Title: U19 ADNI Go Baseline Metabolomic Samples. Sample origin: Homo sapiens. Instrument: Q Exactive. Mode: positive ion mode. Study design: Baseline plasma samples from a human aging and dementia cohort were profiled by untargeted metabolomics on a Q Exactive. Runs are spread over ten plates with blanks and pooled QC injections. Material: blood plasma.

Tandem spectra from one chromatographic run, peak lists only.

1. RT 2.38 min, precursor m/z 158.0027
picco 55.9351 int. 379
picco 72.0813 int. 106
picco 72.9377 int. 157
picco 78.9975 int. 157
picco 88.9688 int. 79
picco 90.9481 int. 158
picco 90.9770 int. 192
picco 97.0079 int. 465
picco 106.9921 int. 761
picco 107.9506 int. 131
picco 113.9638 int. 709
picco 125.0025 int. 1000
picco 125.9610 int. 79
picco 128.9507 int. 582
picco 131.9741 int. 244
picco 135.9451 int. 231
picco 146.9611 int. 202
picco 153.9557 int. 99

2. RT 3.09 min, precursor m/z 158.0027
picco 55.9351 int. 217
picco 70.0657 int. 64
picco 72.0813 int. 207
picco 72.9377 int. 116
picco 78.9975 int. 148
picco 90.9481 int. 112
picco 90.9770 int. 447
picco 97.0079 int. 446
picco 98.0966 int. 106
picco 106.9921 int. 807
picco 107.9506 int. 83
picco 113.9638 int. 407
picco 125.0025 int. 1000
picco 128.9508 int. 340
picco 131.9741 int. 200
picco 135.9451 int. 168
picco 146.9612 int. 149
picco 153.9556 int. 61

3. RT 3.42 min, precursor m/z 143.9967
picco 58.0659 int. 44
picco 62.9298 int. 26
picco 72.0813 int. 162
picco 79.0184 int. 77
picco 84.9601 int. 473
picco 85.0765 int. 37
picco 88.0235 int. 46
picco 97.0081 int. 23
picco 98.0604 int. 24
picco 100.1124 int. 1000
picco 101.1156 int. 47
picco 102.9705 int. 90
picco 103.9558 int. 58
picco 114.1153 int. 359
picco 115.1186 int. 38
picco 120.0236 int. 71
picco 120.9809 int. 35
picco 121.9662 int. 230

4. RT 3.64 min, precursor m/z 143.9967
picco 55.0549 int. 22
picco 58.0658 int. 57
picco 62.9297 int. 36
picco 72.0813 int. 178
picco 84.9601 int. 377
picco 85.0764 int. 37
picco 98.0604 int. 22
picco 98.0967 int. 30
picco 100.1124 int. 1000
picco 101.1156 int. 34
picco 102.9705 int. 69
picco 103.9558 int. 68
picco 114.1153 int. 328
picco 115.1185 int. 40
picco 120.0237 int. 70
picco 120.9808 int. 26
picco 121.9662 int. 256
picco 122.0193 int. 25

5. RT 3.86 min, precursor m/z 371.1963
picco 55.0790 int. 51
picco 55.9656 int. 50
picco 80.9484 int. 133
picco 82.0320 int. 51
picco 90.9771 int. 1000
picco 117.0702 int. 86
picco 158.9641 int. 120
picco 209.1286 int. 102
picco 236.9069 int. 118
picco 253.7421 int. 62
picco 317.2691 int. 64
picco 334.1574 int. 68

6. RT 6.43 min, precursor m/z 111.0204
picco 69.0453 int. 28
picco 70.0657 int. 76
picco 72.9377 int. 58
picco 77.9993 int. 51
picco 78.9994 int. 24
picco 83.0608 int. 22
picco 87.0045 int. 1000
picco 88.0047 int. 556
picco 89.0023 int. 304
picco 90.9481 int. 48
picco 96.0096 int. 177
picco 97.0098 int. 400
picco 98.0076 int. 252
picco 98.9613 int. 21
picco 99.0063 int. 28

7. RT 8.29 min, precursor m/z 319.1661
picco 90.9770 int. 53
picco 184.8887 int. 317
picco 213.1135 int. 13
picco 237.1132 int. 8
picco 250.9145 int. 7
picco 252.8764 int. 24
picco 278.1391 int. 10
picco 319.1661 int. 1000

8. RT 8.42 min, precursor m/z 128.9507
picco 77.9992 int. 73
picco 84.0813 int. 22
picco 86.0068 int. 68
picco 87.0044 int. 1000
picco 88.9530 int. 32
picco 96.0096 int. 147
picco 111.9685 int. 40
picco 112.9669 int. 40
picco 113.9638 int. 671

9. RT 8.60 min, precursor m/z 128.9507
picco 77.9992 int. 77
picco 86.0068 int. 64
picco 87.0045 int. 1000
picco 96.0097 int. 128
picco 97.0079 int. 21
picco 111.9685 int. 45
picco 113.9638 int. 689
